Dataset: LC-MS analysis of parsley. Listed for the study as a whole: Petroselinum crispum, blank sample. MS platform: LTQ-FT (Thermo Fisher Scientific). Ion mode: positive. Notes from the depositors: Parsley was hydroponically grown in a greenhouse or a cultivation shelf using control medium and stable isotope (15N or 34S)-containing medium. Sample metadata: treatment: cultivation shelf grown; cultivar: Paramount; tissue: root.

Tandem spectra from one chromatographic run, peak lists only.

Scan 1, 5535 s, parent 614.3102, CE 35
605.059 ... 125
598.565 ... 115
597.571 ... 203
596.435 ... 478
595.596 ... 1000
581.753 ... 164
579.004 ... 140
578.089 ... 167
575.674 ... 141
572.549 ... 111
569.656 ... 284
568.500 ... 516
567.861 ... 161
566.647 ... 145
565.341 ... 185
555.368 ... 99
553.342 ... 116
550.491 ... 110
539.370 ... 98
527.818 ... 115
525.402 ... 110
483.390 ... 106
469.215 ... 101
465.251 ... 95
419.419 ... 152
353.261 ... 144
305.139 ... 94
265.004 ... 130

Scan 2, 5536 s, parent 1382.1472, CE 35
1337.270 ... 459
1336.389 ... 1000
1335.717 ... 181
1321.731 ... 244
1085.171 ... 250
1072.870 ... 485
913.233 ... 271
859.827 ... 131
585.678 ... 150
555.599 ... 112

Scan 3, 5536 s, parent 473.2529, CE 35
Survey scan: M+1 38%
455.449 ... 1000
454.397 ... 375
445.198 ... 106
441.259 ... 97
437.342 ... 278
427.019 ... 201
423.306 ... 95
415.100 ... 122
409.070 ... 110
403.344 ... 125
399.341 ... 125
393.432 ... 110
377.167 ... 97
373.380 ... 124
360.319 ... 98
349.208 ... 99
340.346 ... 123
339.401 ... 118
329.201 ... 95
311.174 ... 96
297.340 ... 103
296.245 ... 92
273.253 ... 109
267.109 ... 149
247.214 ... 94
245.195 ... 132
217.190 ... 109
193.055 ... 107

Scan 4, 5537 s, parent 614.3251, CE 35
604.650 ... 109
597.498 ... 240
596.498 ... 871
595.542 ... 1000
585.447 ... 118
581.359 ... 222
578.411 ... 399
577.228 ... 195
570.460 ... 234
569.400 ... 201
568.444 ... 921
567.452 ... 222
565.841 ... 158
555.569 ... 148
553.586 ... 166
551.653 ... 109
540.257 ... 136
537.840 ... 116
525.522 ... 236
487.512 ... 129
475.551 ... 109
465.243 ... 154
367.407 ... 133
351.394 ... 111
299.849 ... 124
267.321 ... 126
255.036 ... 126
249.181 ... 152

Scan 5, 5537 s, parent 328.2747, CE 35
310.242 ... 1000
309.253 ... 991
299.238 ... 41
282.273 ... 42
281.246 ... 71
250.298 ... 58
249.290 ... 80
228.089 ... 50
227.184 ... 46
214.205 ... 55
212.996 ... 81
155.006 ... 55
143.028 ... 65
129.108 ... 66
110.991 ... 59

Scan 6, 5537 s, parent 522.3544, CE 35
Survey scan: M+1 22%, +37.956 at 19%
505.253 ... 675
504.018 ... 913
463.411 ... 70
431.337 ... 70
423.478 ... 43
385.114 ... 49
337.253 ... 250
284.165 ... 46
184.094 ... 1000

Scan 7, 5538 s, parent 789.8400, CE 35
772.623 ... 769
771.602 ... 1000
743.781 ... 148
740.346 ... 138
729.812 ... 175
716.561 ... 175
715.626 ... 118
705.465 ... 120
701.723 ... 246
678.294 ... 191
675.758 ... 117
663.000 ... 261
659.464 ... 142
645.829 ... 150
619.299 ... 155
611.407 ... 225
603.405 ... 245
601.329 ... 128
585.501 ... 122
577.589 ... 185
563.425 ... 136
561.984 ... 215
551.556 ... 123
531.557 ... 146
519.052 ... 149
384.331 ... 147
368.708 ... 137
309.356 ... 193

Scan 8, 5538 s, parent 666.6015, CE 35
649.614 ... 734
648.571 ... 1000
647.947 ... 356
639.540 ... 168
635.612 ... 162
631.430 ... 217
621.914 ... 231
620.485 ... 521
610.328 ... 239
609.438 ... 125
608.597 ... 189
607.323 ... 186
591.689 ... 131
576.691 ... 151
574.837 ... 189
554.758 ... 134
519.396 ... 182
510.205 ... 131
462.451 ... 128
405.422 ... 198
402.753 ... 139
392.086 ... 162
373.137 ... 202
354.263 ... 182
339.148 ... 128
336.302 ... 226
305.378 ... 140
242.179 ... 140

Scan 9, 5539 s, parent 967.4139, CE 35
951.009 ... 605
949.881 ... 300
948.897 ... 1000
948.172 ... 323
934.653 ... 493
931.559 ... 576
922.135 ... 409
906.810 ... 425
890.475 ... 296
850.706 ... 210
849.046 ... 318
844.353 ... 260
836.555 ... 247
809.533 ... 274
777.527 ... 469
772.588 ... 364
751.556 ... 213
745.312 ... 235
712.914 ... 266
698.753 ... 365
696.730 ... 428
605.646 ... 354
581.028 ... 295
514.394 ... 216
500.489 ... 241
489.356 ... 210
485.211 ... 250
394.240 ... 243

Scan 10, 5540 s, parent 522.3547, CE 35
505.353 ... 412
504.490 ... 1000
503.671 ... 165
337.357 ... 87
183.996 ... 420

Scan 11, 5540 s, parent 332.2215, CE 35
314.325 ... 61
304.251 ... 699
300.195 ... 518
272.188 ... 1000
233.121 ... 60
231.142 ... 70
154.032 ... 66
149.121 ... 67

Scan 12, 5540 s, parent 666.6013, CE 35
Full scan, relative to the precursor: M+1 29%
650.563 ... 70
649.726 ... 191
648.579 ... 1000
638.678 ... 197
635.528 ... 149
634.628 ... 116
630.475 ... 188
609.518 ... 113
608.847 ... 78
606.680 ... 215
605.877 ... 90
582.832 ... 74
577.913 ... 71
568.799 ... 62
554.542 ... 181
545.459 ... 66
537.684 ... 125
536.381 ... 77
503.116 ... 103
493.396 ... 125
485.483 ... 64
463.449 ... 130
462.328 ... 65
413.306 ... 76
364.709 ... 150
349.259 ... 118
348.173 ... 74
279.212 ... 97

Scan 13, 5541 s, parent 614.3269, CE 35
597.401 ... 344
596.486 ... 1000
595.482 ... 947
586.472 ... 134
585.541 ... 224
579.383 ... 136
568.440 ... 669
567.476 ... 438
556.409 ... 153
555.454 ... 202
553.550 ... 168
552.639 ... 234
551.201 ... 250
541.758 ... 171
540.794 ... 271
539.335 ... 131
528.407 ... 172
524.985 ... 145
500.579 ... 155
483.496 ... 298
441.239 ... 168
435.867 ... 165
395.065 ... 189
389.717 ... 144
385.408 ... 155
383.333 ... 151
359.230 ... 182
282.319 ... 156

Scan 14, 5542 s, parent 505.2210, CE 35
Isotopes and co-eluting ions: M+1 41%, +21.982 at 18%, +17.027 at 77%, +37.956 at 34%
488.396 ... 133
487.353 ... 1000
473.411 ... 144
469.257 ... 138
461.232 ... 96
459.095 ... 107
447.414 ... 366
446.407 ... 70
445.453 ... 172
443.352 ... 99
428.452 ... 66
417.376 ... 113
399.170 ... 264
390.659 ... 97
383.286 ... 562
369.401 ... 78
360.261 ... 83
357.182 ... 87
335.112 ... 67
332.216 ... 94
312.787 ... 109
293.212 ... 76
265.228 ... 77
262.973 ... 156
245.048 ... 221
223.107 ... 173
215.044 ... 155
185.154 ... 108

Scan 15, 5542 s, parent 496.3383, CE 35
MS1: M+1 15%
479.349 ... 51
478.404 ... 1000
184.073 ... 280

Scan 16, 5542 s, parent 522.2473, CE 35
505.329 ... 436
504.485 ... 1000
503.393 ... 146
461.454 ... 49
337.407 ... 52
184.133 ... 354

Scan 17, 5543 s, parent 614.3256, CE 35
597.411 ... 217
596.561 ... 374
595.459 ... 1000
585.455 ... 115
582.472 ... 105
579.099 ... 153
578.222 ... 117
570.337 ... 95
569.405 ... 145
568.458 ... 598
567.515 ... 172
555.536 ... 119
554.757 ... 106
553.636 ... 217
546.851 ... 111
499.118 ... 109
481.369 ... 92
476.006 ... 105
455.220 ... 136
441.343 ... 90
439.231 ... 263
381.316 ... 88
369.066 ... 92
367.454 ... 97
351.251 ... 84
311.153 ... 92
269.116 ... 94
253.009 ... 114

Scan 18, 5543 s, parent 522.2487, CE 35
505.209 ... 520
504.455 ... 1000
503.525 ... 209
463.359 ... 48
183.995 ... 448

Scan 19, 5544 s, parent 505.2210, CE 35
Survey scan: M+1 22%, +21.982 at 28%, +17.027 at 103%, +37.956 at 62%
488.371 ... 123
487.391 ... 1000
486.577 ... 238
477.529 ... 47
475.580 ... 59
473.449 ... 92
469.406 ... 63
459.427 ... 59
446.507 ... 151
445.156 ... 158
422.489 ... 47
417.297 ... 110
399.366 ... 128
398.735 ... 60
383.322 ... 343
381.244 ... 97
376.971 ... 49
369.280 ... 160
358.910 ... 44
350.978 ... 50
337.392 ... 124
333.414 ... 82
265.131 ... 69
263.144 ... 165
245.071 ... 189
241.090 ... 41
223.123 ... 111
185.177 ... 80

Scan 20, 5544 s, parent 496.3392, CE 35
478.400 ... 1000
184.045 ... 238

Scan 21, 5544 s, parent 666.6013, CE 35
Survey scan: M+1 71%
649.247 ... 350
648.520 ... 1000
636.482 ... 85
635.684 ... 114
634.990 ... 148
632.871 ... 102
631.789 ... 82
630.880 ... 266
625.397 ... 86
623.288 ... 69
620.706 ... 110
610.448 ... 157
606.787 ... 98
605.787 ... 120
603.488 ... 112
582.331 ... 66
561.614 ... 83
548.619 ... 104
538.472 ... 84
536.465 ... 71
520.502 ... 78
518.502 ... 150
513.398 ... 66
497.375 ... 94
448.971 ... 64
428.689 ... 66
395.404 ... 106
265.152 ... 90

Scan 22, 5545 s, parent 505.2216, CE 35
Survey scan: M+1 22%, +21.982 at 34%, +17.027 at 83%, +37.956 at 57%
488.299 ... 148
487.336 ... 1000
486.695 ... 373
473.358 ... 125
464.413 ... 50
460.942 ... 70
459.376 ... 86
455.331 ... 49
445.494 ... 92
431.379 ... 102
399.267 ... 174
391.676 ... 58
390.441 ... 85
383.293 ... 536
381.079 ... 88
373.055 ... 50
369.266 ... 102
337.137 ... 69
328.204 ... 46
319.206 ... 52
265.208 ... 59
263.068 ... 256
245.099 ... 214
223.201 ... 171
215.020 ... 85
185.083 ... 190
175.187 ... 66
167.152 ... 54

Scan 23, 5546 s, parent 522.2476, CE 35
505.356 ... 383
504.445 ... 1000
503.499 ... 101
337.329 ... 42
184.127 ... 375

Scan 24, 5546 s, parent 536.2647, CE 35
518.458 ... 111
517.472 ... 144
505.201 ... 1000
477.554 ... 64
475.290 ... 44
399.128 ... 80
385.070 ... 100
383.257 ... 47

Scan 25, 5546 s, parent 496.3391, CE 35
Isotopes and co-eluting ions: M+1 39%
479.292 ... 53
478.407 ... 1000
184.092 ... 328

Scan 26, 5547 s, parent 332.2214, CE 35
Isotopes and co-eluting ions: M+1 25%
314.218 ... 55
304.300 ... 712
300.226 ... 607
272.210 ... 1000
244.155 ... 42
154.062 ... 73
149.123 ... 73

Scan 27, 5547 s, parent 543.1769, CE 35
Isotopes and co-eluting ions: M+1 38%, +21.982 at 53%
525.367 ... 695
524.387 ... 1000
515.428 ... 68
513.756 ... 52
511.189 ... 76
507.226 ... 111
493.225 ... 86
487.571 ... 55
485.665 ... 68
483.459 ... 65
469.325 ... 112
451.417 ... 51
437.107 ... 54
435.379 ... 49
427.334 ... 71
415.252 ... 86
413.330 ... 55
389.274 ... 95
375.212 ... 66
374.324 ... 70
371.244 ... 65
356.429 ... 64
353.299 ... 64
337.285 ... 60
335.225 ... 48
325.052 ... 48
265.288 ... 68
193.195 ... 52

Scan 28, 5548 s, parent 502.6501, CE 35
485.483 ... 523
484.339 ... 1000
474.261 ... 58
471.371 ... 167
470.693 ... 64
467.292 ... 161
466.446 ... 114
459.552 ... 63
457.342 ... 88
456.423 ... 120
453.096 ... 144
445.462 ... 171
441.231 ... 74
431.180 ... 83
421.263 ... 75
404.475 ... 101
403.226 ... 63
394.403 ... 53
389.321 ... 280
386.957 ... 54
369.381 ... 108
350.362 ... 64
334.261 ... 155
331.332 ... 272
311.268 ... 67
309.117 ... 59
273.278 ... 59
255.132 ... 52

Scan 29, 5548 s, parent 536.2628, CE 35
518.362 ... 125
517.448 ... 215
505.173 ... 1000
477.505 ... 73
385.027 ... 110
363.375 ... 41
263.174 ... 46

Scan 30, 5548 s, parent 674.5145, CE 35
657.606 ... 66
656.661 ... 192
655.643 ... 81
632.697 ... 57
630.373 ... 72
615.562 ... 680
614.567 ... 688
601.523 ... 48
576.743 ... 50
573.550 ... 1000
555.539 ... 205
446.807 ... 67
383.345 ... 127
344.298 ... 203

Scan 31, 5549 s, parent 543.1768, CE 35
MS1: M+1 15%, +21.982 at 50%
534.598 ... 69
533.982 ... 88
533.299 ... 79
525.468 ... 608
524.464 ... 1000
515.520 ... 64
511.511 ... 115
507.382 ... 160
506.506 ... 64
498.867 ... 137
497.454 ... 121
496.772 ... 114
493.386 ... 102
485.352 ... 111
483.374 ... 73
482.734 ... 68
479.219 ... 71
401.204 ... 118
399.447 ... 66
397.205 ... 71
395.389 ... 87
388.043 ... 63
371.362 ... 73
336.891 ... 62
335.324 ... 93
271.337 ... 63
260.220 ... 69
239.100 ... 71

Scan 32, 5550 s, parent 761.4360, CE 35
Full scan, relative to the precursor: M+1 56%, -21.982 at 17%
744.601 ... 51
743.509 ... 179
742.689 ... 69
409.378 ... 1000
391.252 ... 43

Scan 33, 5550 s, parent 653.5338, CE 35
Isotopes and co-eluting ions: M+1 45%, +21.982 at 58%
635.600 ... 1000
634.881 ... 148
593.480 ... 54
523.283 ... 41
521.289 ... 60
425.365 ... 44
407.037 ... 45
323.402 ... 45
273.045 ... 63
272.180 ... 81
271.135 ... 46

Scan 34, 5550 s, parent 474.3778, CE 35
456.458 ... 1000
236.250 ... 98

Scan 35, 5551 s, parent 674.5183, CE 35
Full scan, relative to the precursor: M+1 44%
656.342 ... 135
632.628 ... 84
615.654 ... 605
614.633 ... 519
573.662 ... 1000
555.590 ... 192
383.308 ... 68
344.371 ... 120
302.214 ... 42

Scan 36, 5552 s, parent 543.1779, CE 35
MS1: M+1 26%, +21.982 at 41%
525.484 ... 1000
524.466 ... 700
511.483 ... 168
507.389 ... 218
499.402 ... 250
497.422 ... 86
492.434 ... 55
484.419 ... 67
483.453 ... 147
482.368 ... 74
475.960 ... 71
469.198 ... 87
455.253 ... 105
446.822 ... 78
440.467 ... 75
429.431 ... 81
414.981 ... 93
411.031 ... 76
397.390 ... 67
379.280 ... 83
375.457 ... 70
373.343 ... 68
361.249 ... 58
359.023 ... 84
353.272 ... 65
337.286 ... 66
296.299 ... 101
289.234 ... 122

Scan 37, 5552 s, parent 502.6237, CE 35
485.426 ... 786
484.263 ... 1000
471.404 ... 142
470.528 ... 216
466.709 ... 137
458.229 ... 85
457.259 ... 202
456.461 ... 106
453.333 ... 164
452.493 ... 207
449.013 ... 77
445.511 ... 286
439.229 ... 208
435.468 ... 175
427.300 ... 90
426.451 ... 93
415.208 ... 102
389.356 ... 340
373.237 ... 84
372.228 ... 92
369.277 ... 116
367.262 ... 85
331.331 ... 344
330.384 ... 133
292.357 ... 83
275.221 ... 76
269.104 ... 95
253.087 ... 79

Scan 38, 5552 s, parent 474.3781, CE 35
456.458 ... 1000
236.222 ... 125

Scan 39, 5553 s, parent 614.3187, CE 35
597.707 ... 187
596.432 ... 1000
595.480 ... 633
585.689 ... 162
577.503 ... 84
572.699 ... 218
570.679 ... 154
568.682 ... 191
567.582 ... 301
555.469 ... 86
554.573 ... 93
553.386 ... 158
547.468 ... 100
539.542 ... 132
530.094 ... 90
490.434 ... 100
483.662 ... 161
480.790 ... 79
478.255 ... 117
469.385 ... 125
425.090 ... 99
393.344 ... 136
382.206 ... 78
381.190 ... 221
331.158 ... 96
310.141 ... 81
309.200 ... 130
284.351 ... 91

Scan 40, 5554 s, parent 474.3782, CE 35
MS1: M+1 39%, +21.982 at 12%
456.485 ... 1000
236.118 ... 105

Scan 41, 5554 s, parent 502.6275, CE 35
494.528 ... 103
485.431 ... 789
484.389 ... 1000
473.682 ... 82
471.379 ... 85
470.752 ... 329
467.430 ... 228
461.233 ... 172
459.495 ... 142
456.274 ... 183
453.199 ... 162
447.531 ... 97
443.283 ... 168
439.322 ... 77
427.028 ... 156
418.332 ... 100
417.450 ... 91
415.233 ... 78
375.450 ... 133
362.228 ... 144
327.232 ... 91
326.378 ... 79
311.359 ... 109
305.297 ... 81
300.967 ... 93
297.241 ... 95
279.178 ... 91
273.135 ... 83

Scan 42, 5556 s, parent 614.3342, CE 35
597.430 ... 280
596.505 ... 1000
595.505 ... 653
581.603 ... 209
579.632 ... 92
578.585 ... 96
577.842 ... 141
573.164 ... 116
572.220 ... 128
570.656 ... 129
569.785 ... 107
567.641 ... 346
561.461 ... 122
555.518 ... 121
553.528 ... 116
550.951 ... 119
541.448 ... 96
540.495 ... 153
525.252 ... 92
498.411 ... 129
445.125 ... 131
441.400 ... 133
413.401 ... 102
407.240 ... 93
367.307 ... 96
363.277 ... 94
351.408 ... 119
325.352 ... 102

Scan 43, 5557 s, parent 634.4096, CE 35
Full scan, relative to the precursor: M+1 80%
617.689 ... 67
616.730 ... 188
615.527 ... 314
602.420 ... 45
598.301 ... 51
592.577 ... 49
591.573 ... 49
587.671 ... 43
576.468 ... 50
575.552 ... 47
573.675 ... 136
516.569 ... 41
505.016 ... 61
503.954 ... 44
499.727 ... 59
477.499 ... 42
461.289 ... 75
447.456 ... 44
423.436 ... 65
362.272 ... 1000
302.319 ... 47
261.163 ... 94
184.213 ... 51

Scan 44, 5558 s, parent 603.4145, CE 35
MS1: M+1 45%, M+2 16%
585.609 ... 111
584.503 ... 53
409.388 ... 1000

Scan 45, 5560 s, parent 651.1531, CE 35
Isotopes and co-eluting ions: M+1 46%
633.588 ... 122
632.513 ... 118
565.111 ... 41
519.161 ... 540
403.298 ... 48
271.184 ... 1000

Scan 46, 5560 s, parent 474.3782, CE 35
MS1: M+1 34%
457.489 ... 513
456.476 ... 1000
236.155 ... 131

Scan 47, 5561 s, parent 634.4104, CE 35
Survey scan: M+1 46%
624.903 ... 57
617.574 ... 109
616.465 ... 318
615.511 ... 448
601.991 ... 89
601.267 ... 57
592.558 ... 73
589.586 ... 108
588.031 ... 50
575.339 ... 113
574.539 ... 153
573.523 ... 143
545.440 ... 74
533.496 ... 48
532.496 ... 70
519.278 ... 117
517.349 ... 59
493.569 ... 92
490.344 ... 65
461.477 ... 51
423.434 ... 218
377.118 ... 69
364.256 ... 60
362.204 ... 1000
314.364 ... 70
302.164 ... 58
260.728 ... 79
221.123 ... 76

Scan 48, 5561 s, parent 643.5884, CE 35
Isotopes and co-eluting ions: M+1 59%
626.594 ... 228
625.429 ... 1000
624.809 ... 382
615.482 ... 197
613.624 ... 123
611.655 ... 163
599.436 ... 119
597.687 ... 92
584.699 ... 139
583.565 ... 202
579.416 ... 76
571.760 ... 84
570.551 ... 100
568.014 ... 167
560.594 ... 87
543.588 ... 101
542.786 ... 134
541.235 ... 90
513.193 ... 131
499.227 ... 82
471.362 ... 80
469.138 ... 80
450.973 ... 82
401.268 ... 99
391.482 ... 95
370.399 ... 91
279.276 ... 83
252.993 ... 76

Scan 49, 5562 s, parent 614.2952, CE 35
597.410 ... 308
596.486 ... 1000
595.479 ... 719
583.579 ... 160
582.514 ... 82
581.577 ... 87
577.634 ... 133
572.564 ... 150
570.476 ... 126
569.615 ... 252
567.449 ... 112
555.495 ... 99
554.457 ... 114
553.497 ... 283
545.389 ... 101
542.709 ... 86
539.391 ... 119
525.585 ... 144
522.311 ... 95
509.377 ... 87
499.787 ... 120
487.967 ... 91
483.507 ... 153
477.730 ... 103
473.519 ... 102
467.550 ... 84
451.290 ... 86
396.380 ... 82

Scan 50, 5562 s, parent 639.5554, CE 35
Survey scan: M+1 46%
622.864 ... 62
622.256 ... 58
621.496 ... 1000
620.692 ... 192
611.580 ... 174
607.683 ... 81
603.674 ... 73
595.820 ... 54
594.273 ... 56
593.248 ... 74
581.440 ... 48
579.583 ... 163
571.459 ... 63
563.380 ... 47
509.282 ... 103
504.829 ... 70
407.098 ... 317
406.411 ... 134
404.989 ... 65
393.114 ... 73
389.456 ... 655
388.815 ... 93
387.248 ... 234
371.314 ... 228
369.277 ... 71
335.136 ... 50
249.011 ... 59
205.140 ... 52

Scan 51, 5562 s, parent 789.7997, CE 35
773.411 ... 269
772.784 ... 780
771.614 ... 1000
761.741 ... 299
757.432 ... 323
755.210 ... 213
753.720 ... 210
745.685 ... 387
733.569 ... 291
729.564 ... 410
717.794 ... 227
716.707 ... 240
701.396 ... 353
699.498 ... 258
683.667 ... 198
659.424 ... 273
634.652 ... 288
600.175 ... 316
595.369 ... 189
593.611 ... 209
591.329 ... 275
563.499 ... 237
522.667 ... 208
520.121 ... 262
507.165 ... 205
497.572 ... 197
459.181 ... 237
417.090 ... 224
